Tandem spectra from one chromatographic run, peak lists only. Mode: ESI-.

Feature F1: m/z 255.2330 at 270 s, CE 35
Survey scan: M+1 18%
255.2329 (100), 217.5705 (12), 216.6290 (1), 190.7652 (1), 174.2476 (1), 153.2554 (1), 119.0052 (1), 75.6087 (1)

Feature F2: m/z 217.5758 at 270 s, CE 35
161.0564 (100), 160.8726 (92), 153.2933 (84), 123.4750 (76), 101.0126 (96), 77.6089 (78), 69.8707 (88), 68.7293 (84), 67.1593 (81), 66.7219 (75), 57.8163 (77), 50.0914 (78)

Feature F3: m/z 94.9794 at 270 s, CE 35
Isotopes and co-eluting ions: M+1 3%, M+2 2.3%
94.9795 (69), 79.9561 (13), 76.9688 (100)

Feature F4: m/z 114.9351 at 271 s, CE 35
114.9353 (100), 97.9302 (4), 71.0491 (1)

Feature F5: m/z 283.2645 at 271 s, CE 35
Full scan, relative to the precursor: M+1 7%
283.2644 (100), 221.1703 (7), 193.1004 (1), 95.0961 (1), 91.8693 (1), 77.0861 (1), 57.9893 (1)

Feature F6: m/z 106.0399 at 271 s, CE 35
106.0399 (100), 103.8675 (1), 100.9208 (1), 99.1093 (1), 74.9395 (1), 65.0133 (16), 64.0180 (16)

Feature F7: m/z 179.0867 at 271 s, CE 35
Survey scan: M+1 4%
179.0864 (100), 175.1891 (33), 135.0967 (98), 90.9843 (36)

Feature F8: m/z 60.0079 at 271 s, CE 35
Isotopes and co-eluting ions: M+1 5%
60.0078 (100), 59.9840 (30)

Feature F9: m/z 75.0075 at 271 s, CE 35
75.0075 (92), 71.8005 (16), 60.9740 (16), 60.9720 (17), 59.9661 (100), 56.8549 (14), 55.6818 (14)

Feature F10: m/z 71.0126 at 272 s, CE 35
71.0126 (100), 61.0003 (5), 50.5438 (5)

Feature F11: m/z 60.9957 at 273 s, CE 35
60.9919 (100)

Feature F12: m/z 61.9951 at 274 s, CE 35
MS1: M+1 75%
61.9951 (36), 61.9871 (100), 60.9919 (1)

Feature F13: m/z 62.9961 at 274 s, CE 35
62.9961 (100)

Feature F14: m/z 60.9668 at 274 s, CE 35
60.9918 (100)

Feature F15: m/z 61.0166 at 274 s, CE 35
60.9918 (100)

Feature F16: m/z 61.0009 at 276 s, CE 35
60.9919 (100), 60.9668 (1)

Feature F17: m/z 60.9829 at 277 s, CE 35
60.9918 (100), 60.9668 (1)

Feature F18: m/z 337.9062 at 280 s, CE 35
248.9732 (100), 216.1761 (23), 216.1615 (4)

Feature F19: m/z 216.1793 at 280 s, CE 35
206.6617 (100), 183.0429 (93), 133.8335 (83), 103.1804 (81), 100.6920 (86), 97.5056 (72), 58.3722 (73), 53.1896 (85), 51.3764 (71)

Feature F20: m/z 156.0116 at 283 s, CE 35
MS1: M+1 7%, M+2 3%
156.0116 (100), 92.0494 (70), 79.9799 (6), 78.9721 (4)

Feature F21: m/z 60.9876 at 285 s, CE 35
60.9918 (100)

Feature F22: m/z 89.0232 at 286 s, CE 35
89.0232 (100), 68.2494 (5), 58.1067 (4), 55.3728 (3)

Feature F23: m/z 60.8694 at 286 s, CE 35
60.9919 (100)

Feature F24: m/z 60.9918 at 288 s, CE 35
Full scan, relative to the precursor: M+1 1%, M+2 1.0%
60.9919 (100)

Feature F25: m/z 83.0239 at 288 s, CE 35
83.0239 (100), 57.6416 (2)

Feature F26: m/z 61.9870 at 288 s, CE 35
61.9952 (54), 61.9871 (100), 60.9918 (1)

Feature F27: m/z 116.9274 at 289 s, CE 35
116.9274 (100), 99.9246 (22), 73.0284 (2)

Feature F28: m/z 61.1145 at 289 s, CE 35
60.9918 (100)

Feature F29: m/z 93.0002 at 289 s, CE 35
93.0002 (100), 76.9688 (9), 74.9896 (94), 59.9660 (8)

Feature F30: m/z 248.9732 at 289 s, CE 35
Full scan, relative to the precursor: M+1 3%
248.9731 (100)

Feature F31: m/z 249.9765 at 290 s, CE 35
249.9774 (100), 141.1353 (2), 134.0095 (2), 133.8916 (2), 121.0739 (2), 91.8882 (2), 55.9018 (2)

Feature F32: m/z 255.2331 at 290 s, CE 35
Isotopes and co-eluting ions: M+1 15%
255.2329 (100), 217.5826 (4), 217.5682 (9), 217.5576 (1), 124.8395 (1), 88.0032 (1)

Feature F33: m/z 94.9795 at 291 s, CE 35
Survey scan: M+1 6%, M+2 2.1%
94.9795 (94), 79.9561 (31), 76.9688 (100)

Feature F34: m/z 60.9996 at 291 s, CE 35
60.9919 (100)

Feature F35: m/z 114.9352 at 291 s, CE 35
114.9353 (100), 97.9301 (4), 71.0491 (2), 71.0126 (2), 62.9781 (1)

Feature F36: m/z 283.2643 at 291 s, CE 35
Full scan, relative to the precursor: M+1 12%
283.2643 (100), 276.1031 (1), 221.1642 (1), 217.0167 (13), 217.0022 (3), 189.8417 (1), 185.7894 (1), 153.1956 (1), 135.0351 (1), 76.0863 (1), 75.8968 (1), 73.9431 (1), 62.9489 (1)

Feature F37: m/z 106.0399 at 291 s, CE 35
106.0399 (100), 103.9564 (3), 86.1084 (3), 65.0133 (22), 64.0180 (15), 60.0408 (3), 52.0547 (2)

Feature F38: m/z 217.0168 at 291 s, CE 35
151.7473 (88), 97.3438 (100), 91.1898 (80), 87.1055 (84), 85.7152 (92), 85.4614 (87), 84.7032 (98), 65.1925 (80), 64.4051 (96), 60.3458 (76), 53.0748 (82)

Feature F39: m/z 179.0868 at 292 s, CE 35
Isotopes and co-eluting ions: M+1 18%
179.0868 (100), 136.9821 (36), 135.0968 (45), 125.8298 (46), 95.9693 (36), 86.8787 (38)

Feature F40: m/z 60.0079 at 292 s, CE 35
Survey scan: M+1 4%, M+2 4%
60.0079 (100), 59.9840 (30)

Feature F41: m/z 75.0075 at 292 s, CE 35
75.0074 (12), 59.9660 (100)

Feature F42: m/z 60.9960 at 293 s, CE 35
60.9919 (100)

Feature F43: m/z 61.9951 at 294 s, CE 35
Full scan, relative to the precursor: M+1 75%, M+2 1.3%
61.9952 (58), 61.9872 (100), 60.9919 (1)

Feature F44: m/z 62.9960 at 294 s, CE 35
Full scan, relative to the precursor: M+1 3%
62.9961 (100)

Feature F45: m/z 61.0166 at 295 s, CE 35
60.9919 (100)

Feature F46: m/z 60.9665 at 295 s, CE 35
60.9919 (100)

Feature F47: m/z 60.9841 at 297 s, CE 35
60.9919 (100)

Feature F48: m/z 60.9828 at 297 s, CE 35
60.9919 (100)

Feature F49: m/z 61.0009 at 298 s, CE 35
60.9919 (100)

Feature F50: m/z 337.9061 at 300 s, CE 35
248.9732 (100), 216.1810 (14), 216.1653 (10)

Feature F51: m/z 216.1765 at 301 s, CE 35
197.2119 (100), 102.8656 (70), 96.1019 (99), 63.0551 (76), 62.8868 (80)

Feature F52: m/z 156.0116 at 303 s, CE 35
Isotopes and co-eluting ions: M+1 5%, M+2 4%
156.0116 (100), 92.0494 (66), 79.9800 (5), 78.9722 (5)

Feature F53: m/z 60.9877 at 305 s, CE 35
60.9919 (100)

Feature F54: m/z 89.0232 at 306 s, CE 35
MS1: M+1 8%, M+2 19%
89.0232 (100), 83.6275 (2), 79.3760 (3), 77.2440 (2), 71.0127 (6), 63.4263 (3), 60.3753 (2)

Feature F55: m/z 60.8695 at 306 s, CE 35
60.9919 (100)

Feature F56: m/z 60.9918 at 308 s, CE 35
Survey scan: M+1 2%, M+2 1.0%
60.9918 (100)

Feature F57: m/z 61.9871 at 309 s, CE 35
61.9952 (56), 61.9872 (100), 60.9919 (1)

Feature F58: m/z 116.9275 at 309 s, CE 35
116.9274 (100), 99.9246 (23), 73.0282 (1)

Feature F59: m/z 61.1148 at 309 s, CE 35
60.9918 (100)

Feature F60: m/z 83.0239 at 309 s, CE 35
83.0239 (100), 74.8785 (2), 69.9546 (2), 66.0533 (3)

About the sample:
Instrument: Thermo Scientific Q Exactive
Run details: run type: pooled QC; dilution factor: 1; Pooled; ms instrument: QE HF Orbitrap; material: Suspended Marine Particulate Matter; has internal standards: FALSE
Dataset: Glycine betaine uptake and metabolism in marine microbial communities
Accession: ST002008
